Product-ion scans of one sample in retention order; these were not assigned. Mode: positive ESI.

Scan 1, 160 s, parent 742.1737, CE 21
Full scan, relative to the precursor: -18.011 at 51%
597.3533	335
544.9720	496
512.9491	999
498.9315	366
228.0569	307
165.8248	337

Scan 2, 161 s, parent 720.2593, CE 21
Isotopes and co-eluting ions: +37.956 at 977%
616.5058	885
534.7847	857
523.7395	897
328.4084	963
323.8826	844
164.1756	998
91.0669	999

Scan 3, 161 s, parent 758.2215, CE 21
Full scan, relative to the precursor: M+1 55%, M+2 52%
758.2213	999
503.1083	126
429.0887	105
415.0374	140
359.0290	186
355.0703	137
299.0611	322
281.0506	126
239.0947	67
221.0843	71

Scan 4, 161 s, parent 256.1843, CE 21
256.1842	999
198.8624	22
194.0098	122
88.0758	23
82.9449	35
80.9479	50

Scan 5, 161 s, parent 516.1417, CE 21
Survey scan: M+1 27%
393.0176	999
223.2601	767
189.9422	771
189.2403	681
71.9729	756
66.9977	722

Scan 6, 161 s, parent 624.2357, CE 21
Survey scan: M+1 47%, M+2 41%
624.2369	388
501.0187	173
295.1017	158
239.0948	228
221.0839	214
203.0856	999
166.9865	131

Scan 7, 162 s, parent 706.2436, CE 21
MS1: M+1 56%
523.6754	465
481.5052	388
234.8178	542
159.8497	420
117.9757	477
88.1121	999
81.1155	465

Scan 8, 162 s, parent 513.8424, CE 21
439.9681	165
433.1227	187
425.9506	223
394.7953	172
239.7244	161
203.0854	999
147.0608	154
123.9861	150
74.0056	168

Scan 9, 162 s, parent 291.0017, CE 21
291.0017	999
276.9865	663
249.1859	138
246.9768	174
221.1534	120
203.0850	559
67.9430	125
55.9558	103

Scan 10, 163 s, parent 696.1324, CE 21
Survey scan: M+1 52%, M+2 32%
347.2701	176
208.2346	162
203.0855	999
91.9204	165

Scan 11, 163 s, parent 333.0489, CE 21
333.0492	999
305.0179	161
291.0017	217
276.9867	124
275.0078	122
94.0519	65
85.8904	75
67.9999	79
51.9929	68

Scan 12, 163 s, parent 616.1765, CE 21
616.1765	999
599.4375	82
557.1610	67
413.2851	40
298.9276	34
203.0857	176
175.1332	62
117.0912	92

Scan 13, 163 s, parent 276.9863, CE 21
276.9859	999
262.9715	161
235.1691	306
234.1854	169
221.1169	195
212.8554	157
208.2442	161
151.0666	148

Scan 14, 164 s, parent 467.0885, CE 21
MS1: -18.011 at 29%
411.0272	193
393.0155	999
378.9998	155
346.9722	153
336.0724	122
203.0320	139
81.8799	120
57.0119	120

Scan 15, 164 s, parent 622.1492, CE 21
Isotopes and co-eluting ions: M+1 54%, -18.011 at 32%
499.0241	410
485.0085	146
394.2277	130
359.3445	125
310.8166	134
203.0825	169
202.0777	999
144.0775	137
141.0204	129
67.8844	131

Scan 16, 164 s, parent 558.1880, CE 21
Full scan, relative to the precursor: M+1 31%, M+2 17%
370.1662	889
198.2348	758
117.0909	794
110.9519	911
81.9275	794
80.9556	739
59.0492	999

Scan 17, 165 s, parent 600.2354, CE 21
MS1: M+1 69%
278.1855	912
173.1444	829
87.9656	966
75.0420	999

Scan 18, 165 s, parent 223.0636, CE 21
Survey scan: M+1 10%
223.0637	999
207.0328	29
198.1443	16
164.9201	28

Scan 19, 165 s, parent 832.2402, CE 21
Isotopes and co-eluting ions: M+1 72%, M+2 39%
832.2398	999
415.0364	170
355.0701	674
302.2654	69
299.0621	198
281.0518	83
239.0949	97
221.0845	156
203.0831	95
202.0780	445

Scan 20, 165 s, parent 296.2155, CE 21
296.2155	999
281.0502	92
241.2570	68
207.1855	561
202.0778	537
138.1738	75
125.1073	246
84.0187	64

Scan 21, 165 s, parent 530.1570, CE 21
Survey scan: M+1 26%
354.2929	999
320.7077	974
218.1178	873
112.0483	840
88.0641	897
72.0853	876

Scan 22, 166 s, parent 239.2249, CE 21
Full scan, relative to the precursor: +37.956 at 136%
133.0266	114
111.8935	94
102.1278	999
57.0760	93

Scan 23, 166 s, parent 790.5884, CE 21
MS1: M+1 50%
790.5884	999
619.7896	94
175.1332	151
123.1663	87
122.9743	96
117.0908	120

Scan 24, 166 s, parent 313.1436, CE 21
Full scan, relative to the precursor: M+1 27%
310.9736	125
299.0612	247
281.0521	162
203.0841	198
202.0778	999
200.7775	124
96.0541	132
91.0543	200
80.9478	303
57.0323	114

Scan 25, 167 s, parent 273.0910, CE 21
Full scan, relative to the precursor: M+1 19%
273.0909	999
203.0850	23

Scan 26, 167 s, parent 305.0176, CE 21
305.0173	721
291.0020	999
260.9919	191
212.2366	141
182.8410	105
176.8692	99
117.0627	99
92.0447	102

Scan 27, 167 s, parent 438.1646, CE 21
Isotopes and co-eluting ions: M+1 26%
351.2435	951
240.0570	968
209.1467	942
116.1539	999

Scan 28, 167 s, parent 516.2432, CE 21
516.2432	999
478.4117	69
432.2784	77
298.9412	79
215.0013	73
144.1007	77
79.9514	72
65.9884	73

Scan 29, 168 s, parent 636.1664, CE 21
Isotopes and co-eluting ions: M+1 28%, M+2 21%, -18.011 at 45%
624.7739	539
553.2574	503
452.9821	999
345.0047	480
260.2717	497
132.8851	495
83.0111	488

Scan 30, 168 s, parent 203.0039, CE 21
203.0038	999
191.0600	68
188.9875	235
161.0959	125
109.0502	75
89.8968	72

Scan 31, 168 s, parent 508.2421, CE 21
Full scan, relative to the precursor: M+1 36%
298.9392	927
270.2209	999
255.7857	930
182.7851	964
121.0279	865

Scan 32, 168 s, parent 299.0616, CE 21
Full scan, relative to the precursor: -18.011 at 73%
299.0604	999
283.0485	885
242.1553	810
203.9556	759
107.0915	760
104.1081	777
61.9944	829
56.9149	779

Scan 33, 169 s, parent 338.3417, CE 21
338.3416	999
256.2650	116
203.8541	99
103.9202	94
69.9634	89

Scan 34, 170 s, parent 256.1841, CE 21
256.1842	999
194.0092	102
88.0756	43
80.9479	41

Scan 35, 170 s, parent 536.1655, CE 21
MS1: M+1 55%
536.1639	999
510.6711	293
415.1052	255
415.0398	258
299.0622	346
226.7496	222
221.0423	215
217.2025	214
80.9480	300
67.0045	218

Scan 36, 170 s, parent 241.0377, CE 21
210.9872	180
203.0850	999
189.1913	162
164.0011	180
121.8675	181
102.1278	635
76.0320	160
66.9416	160

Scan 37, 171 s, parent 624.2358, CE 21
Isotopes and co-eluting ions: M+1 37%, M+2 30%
624.2350	697
369.1220	199
297.2927	210
295.1040	226
239.0956	214
234.1525	202
221.0845	310
203.0856	999
114.0153	212
97.8674	189

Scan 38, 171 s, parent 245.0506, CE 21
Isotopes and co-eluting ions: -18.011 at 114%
245.0509	301
231.0349	999
214.1073	56
213.0247	204
203.0858	366
201.0247	179
122.9106	47
121.1641	48
113.0781	49
95.0497	49

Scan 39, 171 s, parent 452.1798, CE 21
361.7948	837
316.7972	992
309.1989	658
271.2837	506
263.0660	579
252.8806	642
202.0654	999
77.0025	502
62.0820	517
57.0525	504

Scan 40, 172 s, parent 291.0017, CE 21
291.0018	999
276.9859	759
249.1850	179
221.1534	204
213.2089	153
203.0855	244
182.1868	158
80.9481	159
80.0302	152
74.9882	128

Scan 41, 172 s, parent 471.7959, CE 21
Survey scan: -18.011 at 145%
377.4307	793
284.9424	999
179.8607	780
162.0822	750
158.0536	713
118.9096	921

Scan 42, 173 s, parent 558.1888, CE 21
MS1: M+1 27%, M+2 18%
539.7961	177
312.7409	203
263.8369	190
209.9789	183
203.0859	207
202.0775	999
195.2251	183
178.1624	190
168.9941	203
93.0695	150

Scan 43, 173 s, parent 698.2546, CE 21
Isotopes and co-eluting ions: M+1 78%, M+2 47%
698.2539	967
381.1279	180
369.1223	255
295.1029	410
239.0951	185
225.0433	205
221.0836	290
203.0822	184
202.0779	999
149.0447	293

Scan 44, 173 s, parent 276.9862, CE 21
276.9856	770
262.9701	296
235.1692	420
234.1843	231
221.1171	353
203.0836	166
202.0773	999
191.1973	148
164.8821	161
57.0699	173

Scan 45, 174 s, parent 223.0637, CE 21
223.0637	999
207.0327	43
205.2224	15
149.0232	27
108.8952	15

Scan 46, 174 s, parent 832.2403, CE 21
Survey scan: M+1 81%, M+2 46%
832.2395	999
659.1127	82
415.0363	142
359.0301	99
355.0704	556
299.0612	206
281.0509	138
239.0950	97
221.0849	148
149.0449	79

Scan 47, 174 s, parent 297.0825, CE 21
297.0829	488
281.0517	999
208.1903	167
53.0741	175
52.0777	160

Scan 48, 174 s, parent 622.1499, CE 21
499.0258	258
418.7948	202
380.9364	138
269.7554	154
203.0845	320
202.0779	999
147.1343	140

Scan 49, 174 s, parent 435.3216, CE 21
344.3762	139
318.9432	365
203.0861	145
202.0784	999
191.7869	123
178.8076	124
167.9974	144
131.0052	140
127.1544	141
52.9999	124

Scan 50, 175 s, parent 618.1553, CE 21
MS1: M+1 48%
354.7035	807
351.8557	925
271.7154	820
143.8119	829
118.1286	999
112.0361	878

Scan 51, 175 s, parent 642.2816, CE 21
642.2806	999
587.6732	819
484.7318	875
437.8436	888
409.7791	891
384.1434	861
181.7873	853
117.9128	770
91.0001	813
85.0931	834

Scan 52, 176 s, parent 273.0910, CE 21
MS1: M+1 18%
273.0910	999
203.0857	23

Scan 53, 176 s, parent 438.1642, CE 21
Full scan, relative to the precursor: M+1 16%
387.2022	929
112.8414	903
73.0498	999
62.0614	878

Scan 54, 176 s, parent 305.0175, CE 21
305.0178	999
291.0013	775
272.9922	107
260.9914	252
254.0522	118
212.2376	128
203.0852	839
181.2295	116
96.0061	104
83.8940	107

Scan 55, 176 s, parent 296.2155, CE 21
296.2157	999
281.0508	90
207.1857	558
203.0853	585
125.1072	251
121.8902	68
61.9754	76
51.0129	83

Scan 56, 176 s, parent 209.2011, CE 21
209.2015	999
153.1274	44
149.0236	35
141.9209	27
128.8435	25
91.0076	20

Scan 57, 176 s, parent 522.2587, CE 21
401.4258	867
344.0338	834
312.8122	835
110.8604	842
100.9365	796
93.9934	999

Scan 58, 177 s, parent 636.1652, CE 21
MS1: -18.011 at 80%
479.4343	977
342.2440	916
337.6751	969
199.1828	999
133.8468	853
100.0745	898

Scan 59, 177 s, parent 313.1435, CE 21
299.0616	385
281.0504	194
219.1658	185
203.0850	999
178.8227	161
97.8575	168
82.9451	201
80.9480	284

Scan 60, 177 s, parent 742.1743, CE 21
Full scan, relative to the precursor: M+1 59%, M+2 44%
497.9242	953
233.7332	827
180.0125	999
174.9893	917
111.0230	817
97.9505	839

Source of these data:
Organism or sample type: Homo sapiens; human cytomegalovirus
Mass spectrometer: Thermo Orbitrap Exploris 240
Sample: treatment: HCMV infection with phosphonoacetic acid; strain: primary human foreskin fibroblasts (HFF); method: positive mode, reversed phase C18; dose: 100 ug/mL; material: cultured primary fibroblast cells; time: 72 hours post infection
Study: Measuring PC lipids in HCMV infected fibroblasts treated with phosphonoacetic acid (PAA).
